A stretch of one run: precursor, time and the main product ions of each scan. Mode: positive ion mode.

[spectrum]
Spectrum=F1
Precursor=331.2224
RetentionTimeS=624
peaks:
91.0545=93.60
123.1144=89.34
135.1202=70.19
173.1293=59.57
184.1086=59.57
198.1196=55.31
240.2705=80.85
254.0495=100.00
257.2413=100.00
261.1055=55.31
285.2016=61.71
294.7112=34.03
302.1481=70.19
329.1867=91.47

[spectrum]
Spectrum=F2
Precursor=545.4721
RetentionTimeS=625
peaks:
133.9843=20.17
226.9483=20.98
248.8860=23.86
263.1517=28.39
333.2800=20.17
335.2034=23.86
343.1331=21.81
459.3769=20.17
470.3763=23.05
475.3275=23.46
486.3210=20.58
529.4248=20.58
541.8155=20.17
542.1212=37.04
542.5246=21.40
543.1225=75.73
543.3241=20.58
543.3907=49.80
543.4354=70.36
543.4697=100.00
543.5231=33.74
543.5556=29.22

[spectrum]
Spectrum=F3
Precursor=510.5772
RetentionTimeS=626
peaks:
109.1013=47.95
124.0038=51.01
166.0973=51.01
182.1210=52.02
211.0916=48.96
216.1502=47.95
217.1580=46.93
225.1104=46.93
242.2801=54.08
251.1173=44.88
256.9446=56.10
270.3192=56.10
283.1148=47.95
323.2017=51.01
324.1471=54.08
331.3136=53.04
355.1000=45.89
450.2605=45.89
492.5515=65.30
507.3270=100.00
508.3364=91.79
508.5943=45.89

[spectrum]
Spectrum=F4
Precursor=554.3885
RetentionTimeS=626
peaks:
115.0747=26.83
117.0925=28.66
123.0393=26.83
137.0613=35.38
145.9987=27.44
186.1206=33.54
216.9199=76.22
226.9564=28.66
243.9497=30.49
264.9273=27.44
345.2454=31.71
352.9019=34.16
383.1472=28.05
482.2433=31.71
482.5319=31.71
495.2941=29.27
517.4893=27.44
551.3582=100.00
551.4341=39.62
552.3539=68.31
552.4039=34.16
552.6131=37.21

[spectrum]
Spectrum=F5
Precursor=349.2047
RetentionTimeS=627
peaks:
107.0944=39.53
111.0456=31.79
149.0741=32.57
159.0834=20.94
207.1003=20.94
219.1310=31.01
226.1184=35.67
231.1048=28.69
235.1344=34.11
267.1549=38.77
288.2003=27.91
289.1384=35.67
289.1688=29.47
291.1589=35.67
302.2838=30.22
303.1668=34.89
303.2950=31.01
331.2068=38.77
333.1609=21.70
344.9355=21.70
347.1779=100.00
347.2029=68.99

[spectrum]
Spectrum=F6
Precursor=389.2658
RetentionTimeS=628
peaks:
97.0669=25.74
116.9786=33.35
123.0837=26.92
137.0639=31.59
153.0490=29.25
165.9642=24.57
167.0378=35.10
191.0654=25.74
204.1064=25.16
206.0989=29.25
219.0926=26.32
227.0231=28.08
229.0789=25.16
233.1546=44.46
275.1607=31.01
277.1061=25.16
283.1689=28.66
332.2205=26.32
333.2443=25.74
345.2350=32.77
369.2243=30.41
387.2353=100.00

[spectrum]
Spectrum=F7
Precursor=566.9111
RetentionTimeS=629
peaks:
109.1014=5.16
137.1289=5.55
158.9634=24.18
177.1276=5.45
226.9520=100.00
227.9557=7.07
236.9411=5.64
282.3114=9.66
284.3001=9.37
349.2102=4.97
353.1713=4.97
363.2249=7.65
464.5246=10.04
465.5363=6.50
520.5781=5.83
534.3505=5.26
535.3171=5.45
546.3656=5.16
563.3718=5.64
564.3214=5.55
564.3754=15.87
565.3517=11.76

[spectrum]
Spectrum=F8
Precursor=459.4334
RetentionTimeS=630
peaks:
44.9685=47.82
111.0475=39.98
205.0756=38.25
219.1335=43.47
222.8765=39.13
254.9768=38.25
257.1074=37.37
261.1057=41.74
275.2270=40.86
279.0839=38.25
331.2087=38.25
371.2420=39.13
373.1927=38.25
373.2440=59.14
375.2487=50.43
393.2686=39.98
401.3538=45.21
403.2380=39.98
403.3059=66.97
443.2691=42.59
457.3171=100.00
457.3827=44.35

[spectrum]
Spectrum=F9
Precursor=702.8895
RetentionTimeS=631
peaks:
109.1054=7.28
124.0880=7.03
158.9655=9.45
207.0939=10.47
212.0729=6.51
226.9511=100.00
294.9414=14.05
362.9246=36.79
375.2484=6.51
430.9083=8.43
446.3538=6.51
559.5302=10.47
571.4048=6.64
589.4895=6.64
611.8613=6.77
641.5358=8.30
670.3754=8.43
671.3732=7.92
685.4151=7.54
699.5233=7.15
699.5762=11.11
700.6093=7.41

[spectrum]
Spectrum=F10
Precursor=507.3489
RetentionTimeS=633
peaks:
109.0991=17.04
177.0822=15.07
193.0826=16.06
195.0969=18.68
261.1341=18.02
275.1274=19.34
292.2286=25.89
301.2143=16.71
334.2067=16.39
371.2260=16.06
391.2262=15.73
403.3252=15.73
414.2544=16.06
435.2632=16.06
437.2359=19.01
438.2788=16.06
459.2962=24.25
476.3080=16.39
504.4199=15.40
505.3291=100.00
505.4046=32.12
505.5381=16.71

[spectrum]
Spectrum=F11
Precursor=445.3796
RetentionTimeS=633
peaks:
46.9709=50.51
107.9640=47.49
134.0302=49.49
175.0856=49.49
193.0894=53.53
221.1856=45.47
223.0543=45.47
233.0779=45.47
235.1167=49.49
242.9462=49.49
246.1115=45.47
261.1125=53.53
291.1986=45.47
318.1829=42.42
341.1982=49.49
342.0570=44.44
375.2518=45.47
389.2498=73.72
389.3052=59.61
413.2909=51.51
443.2776=72.75
443.3123=100.00

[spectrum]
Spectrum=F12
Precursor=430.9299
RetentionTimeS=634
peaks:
90.9727=15.76
91.9912=15.11
98.9185=11.90
117.0923=16.39
130.1621=14.79
158.9635=100.00
161.1049=15.43
226.9567=38.26
237.1428=15.43
293.1369=14.79
303.1839=21.55
316.1800=13.83
345.2003=14.79
360.2751=12.87
367.2445=12.54
411.2498=13.18
415.3406=18.65
428.2696=13.50
429.1886=17.04
429.2474=19.93
429.3033=20.90
429.3618=12.87

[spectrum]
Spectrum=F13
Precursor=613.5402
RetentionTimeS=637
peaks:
123.0438=35.94
158.9751=43.75
200.9536=39.05
256.9605=35.94
291.2263=35.94
378.3045=44.52
387.2449=46.09
391.2069=38.28
417.2948=53.91
434.2679=39.05
487.3752=40.62
499.7291=36.71
499.9561=36.71
543.3992=46.09
555.5097=57.04
569.4943=35.94
571.5337=39.05
610.4135=46.09
611.3633=53.11
611.4400=44.52
611.4858=100.00
611.8617=40.62

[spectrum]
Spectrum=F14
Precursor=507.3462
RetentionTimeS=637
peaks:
149.1272=16.78
165.0754=16.78
165.1087=17.17
169.0473=31.28
172.1069=18.69
189.0854=17.55
189.1660=19.07
228.2317=43.11
268.3007=17.55
274.2636=18.31
277.1834=17.17
301.1699=19.07
301.2424=20.60
321.1904=22.89
371.1997=17.55
389.2882=16.78
406.7265=17.55
489.4689=17.93
494.5768=25.94
504.5164=22.52
505.3356=100.00
505.5119=17.55

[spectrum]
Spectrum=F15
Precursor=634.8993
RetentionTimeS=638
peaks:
97.0705=6.45
158.0953=7.23
193.0828=7.35
226.9506=100.00
259.1727=7.10
278.1963=7.35
293.1787=6.71
294.9393=14.06
362.9250=63.09
419.3039=9.94
421.0594=7.35
430.9129=59.08
431.3439=8.78
567.4706=9.16
631.4717=17.42
631.5042=18.46
631.5407=10.84
632.3320=8.51
632.4153=8.26
632.4911=6.58
632.5339=14.32
633.3598=15.75

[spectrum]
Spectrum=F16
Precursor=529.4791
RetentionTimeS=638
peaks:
137.1007=44.76
158.9623=45.72
191.0273=78.12
197.0925=41.92
221.1146=41.92
221.1856=43.80
226.9564=42.88
263.1213=43.80
293.1378=42.88
315.1440=47.64
331.2262=62.88
374.3156=45.72
419.2073=43.80
460.4358=54.28
469.0256=43.80
469.3317=46.68
471.4131=54.28
483.3797=54.28
515.3860=44.76
527.3146=71.44
527.4432=100.00
527.8134=43.80

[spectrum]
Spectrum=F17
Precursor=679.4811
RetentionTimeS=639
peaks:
99.0790=54.54
108.0828=58.58
137.0611=50.47
140.0740=49.49
216.9239=56.54
219.7936=55.53
226.9499=73.69
245.1071=53.53
274.0852=50.47
295.0663=48.47
309.1731=90.92
336.9814=48.47
362.9343=51.49
397.2050=54.54
456.2727=52.51
459.4285=56.54
524.3485=48.47
588.5276=48.47
608.3899=100.00
663.4561=61.59
677.5483=68.68
677.6605=53.53

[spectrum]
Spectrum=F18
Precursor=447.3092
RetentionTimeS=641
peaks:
173.0168=39.68
180.9878=34.34
188.9848=58.00
213.0045=34.34
221.0824=38.93
235.1248=34.34
237.1066=35.86
287.1465=38.93
293.1315=38.16
303.1247=57.22
317.1841=54.18
347.2268=51.13
359.2553=35.86
361.2097=41.98
365.2305=33.59
370.8318=37.41
389.3040=40.45
399.2375=48.09
427.2785=41.98
445.2747=100.00
445.3271=78.58
445.3597=51.13

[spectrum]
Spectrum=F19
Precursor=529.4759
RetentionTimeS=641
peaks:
95.0847=41.81
109.0993=38.82
123.0393=56.73
123.0533=36.57
123.9352=34.35
158.9654=38.82
175.9561=42.56
183.0677=38.07
189.0867=44.05
201.1597=37.32
263.1248=35.83
305.1726=35.83
315.1128=39.56
376.3869=42.56
429.3834=39.56
461.3553=44.05
471.3397=36.57
471.3867=39.56
474.3996=35.83
488.7647=35.83
527.3982=50.00
527.4330=100.00

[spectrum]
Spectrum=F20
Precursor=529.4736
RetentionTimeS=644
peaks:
155.1464=33.84
158.9677=44.61
165.0832=37.68
178.0984=37.68
193.0881=41.55
203.0384=36.16
205.1169=37.68
221.1179=39.23
241.0209=36.94
273.1113=46.94
289.1311=36.16
301.1734=37.68
361.2664=34.61
372.6892=41.55
391.2503=56.94
439.3137=33.84
459.3345=55.39
496.3459=41.55
526.3589=73.10
527.3127=36.16
527.3722=34.61
527.4396=100.00

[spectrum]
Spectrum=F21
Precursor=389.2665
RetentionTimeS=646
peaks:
91.0547=42.05
110.0578=36.45
123.0439=42.97
123.0792=37.37
155.1465=42.05
179.0986=42.05
181.1608=45.79
187.0969=46.71
189.7908=37.37
217.1025=36.45
221.1062=36.45
245.0734=37.37
259.1285=40.18
277.0959=37.37
287.1480=37.37
291.1536=39.23
328.1660=36.45
329.1655=42.97
345.2380=37.37
357.3430=41.10
373.2890=39.23
387.2333=100.00

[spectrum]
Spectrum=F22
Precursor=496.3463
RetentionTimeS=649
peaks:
139.0813=6.38
157.0929=10.24
158.9653=27.73
163.1497=7.71
201.1305=6.82
208.0739=6.38
217.1219=7.42
226.9515=100.00
227.9628=7.57
236.1319=6.98
249.9128=7.12
301.0926=8.61
322.2564=7.57
345.2809=6.82
362.9229=10.24
425.2137=6.82
444.2941=6.53
483.6848=9.20
493.2245=11.57
493.3092=13.06
494.3551=10.98
494.5783=9.79

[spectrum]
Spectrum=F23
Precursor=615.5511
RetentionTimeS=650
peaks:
192.0754=29.82
195.1022=29.82
207.1358=31.00
209.0744=32.75
223.2115=30.42
226.9512=43.27
273.0346=51.47
299.9370=31.59
322.2782=29.82
401.2486=27.49
402.2539=31.59
430.3970=28.67
455.2988=27.49
473.3537=28.07
501.4552=34.50
504.5129=31.59
555.4565=33.35
612.4049=64.94
612.8939=28.07
613.3576=33.92
613.4152=40.96
613.5144=100.00

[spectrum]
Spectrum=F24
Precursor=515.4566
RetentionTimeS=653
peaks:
127.1150=52.95
158.9647=100.00
175.9575=37.81
202.1377=45.38
214.1157=44.55
223.0906=37.81
226.9540=68.10
232.9083=42.01
243.9397=41.18
247.0904=39.50
289.1549=39.50
291.1629=41.18
307.1578=42.01
357.2376=40.35
363.1795=47.07
428.2544=46.21
447.3544=39.50
497.3609=38.67
513.3176=76.50
513.3657=49.58
513.3979=69.76
513.4530=94.14

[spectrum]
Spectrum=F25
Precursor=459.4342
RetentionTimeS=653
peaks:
158.9680=56.19
189.0895=55.06
200.0716=47.20
209.1185=67.41
226.9539=49.43
246.1652=53.93
247.0997=49.43
257.1427=49.43
263.1228=48.30
277.1821=49.43
293.1419=47.20
313.1895=75.30
362.9406=47.20
367.3142=53.93
371.2499=100.00
388.3545=53.93
403.2861=51.70
404.2900=66.28
405.2270=55.06
431.2333=62.92
457.1841=60.69
457.3832=67.41

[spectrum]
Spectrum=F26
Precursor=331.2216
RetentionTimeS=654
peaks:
130.1554=31.43
137.1031=62.85
137.1288=54.28
137.8242=100.00
149.0566=64.26
155.1041=70.01
181.0855=35.71
185.0467=71.42
185.1090=35.71
209.1526=75.70
214.9928=50.00
229.0995=61.41
230.1037=47.12
231.1737=39.99
232.1704=67.14
249.1842=42.84
252.7914=51.41
255.1608=57.13
271.1573=59.98
273.1537=32.86
288.1534=62.85
329.2154=55.69

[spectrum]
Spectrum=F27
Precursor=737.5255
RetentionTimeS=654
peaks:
193.0812=86.93
222.1280=61.97
226.9511=100.00
258.8942=81.49
265.1636=48.91
290.1333=56.53
294.9365=47.81
319.2739=51.09
362.9271=71.73
363.1713=48.91
365.2224=51.09
372.2124=66.29
389.2171=57.60
389.2643=53.25
441.3637=50.00
460.7991=53.25
557.4933=50.00
570.6342=53.25
588.6461=53.25
611.3836=66.29
701.4244=61.97
735.4730=64.11

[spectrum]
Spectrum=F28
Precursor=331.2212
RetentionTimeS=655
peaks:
91.0562=46.12
109.1011=64.59
120.8325=56.88
125.0273=66.11
128.9545=63.07
130.9648=66.11
147.1235=46.12
149.9178=52.31
171.1078=44.60
171.1755=47.69
173.1184=53.83
191.1663=52.31
197.0811=79.97
199.1289=66.11
201.0687=55.36
203.1059=59.97
215.1238=59.97
254.0648=47.69
268.2739=76.92
273.1414=100.00
288.0651=49.22
329.1968=46.12

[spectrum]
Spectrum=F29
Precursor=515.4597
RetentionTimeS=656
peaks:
107.9669=47.12
152.1559=38.18
158.9627=100.00
165.0852=44.68
175.1038=38.18
206.1894=36.56
249.0299=36.56
249.1116=38.18
252.0795=49.58
263.1964=35.75
265.1016=40.62
287.1625=44.68
347.2555=35.75
347.2889=35.75
389.3461=35.75
415.2146=47.96
448.3470=49.58
512.8312=40.62
513.2684=60.12
513.3771=67.46
513.4172=96.75
513.8097=51.21

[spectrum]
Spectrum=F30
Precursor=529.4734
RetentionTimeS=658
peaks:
158.9729=52.89
226.9524=100.00
317.1329=56.33
319.1458=58.61
372.2660=54.02
375.2905=52.89
391.2812=57.49
393.2617=60.93
397.2050=59.77
459.2494=55.17
461.3802=83.93
471.3475=85.09
473.4023=63.24
486.2195=52.89
496.3305=54.02
497.2932=52.89
526.3129=57.49
526.3698=54.02
526.8096=56.33
527.2941=54.02
527.3784=71.27
527.4240=88.50

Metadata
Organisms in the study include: Acropora, Porites
Mass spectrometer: maXis
Method: maXis qTOF positive mode
Transect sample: A
Material: coral or algae tissue disc
Extract: 70% methanol
Setting: Starbuck island
Study: Southern Line Islands Coral Interactions metabolome
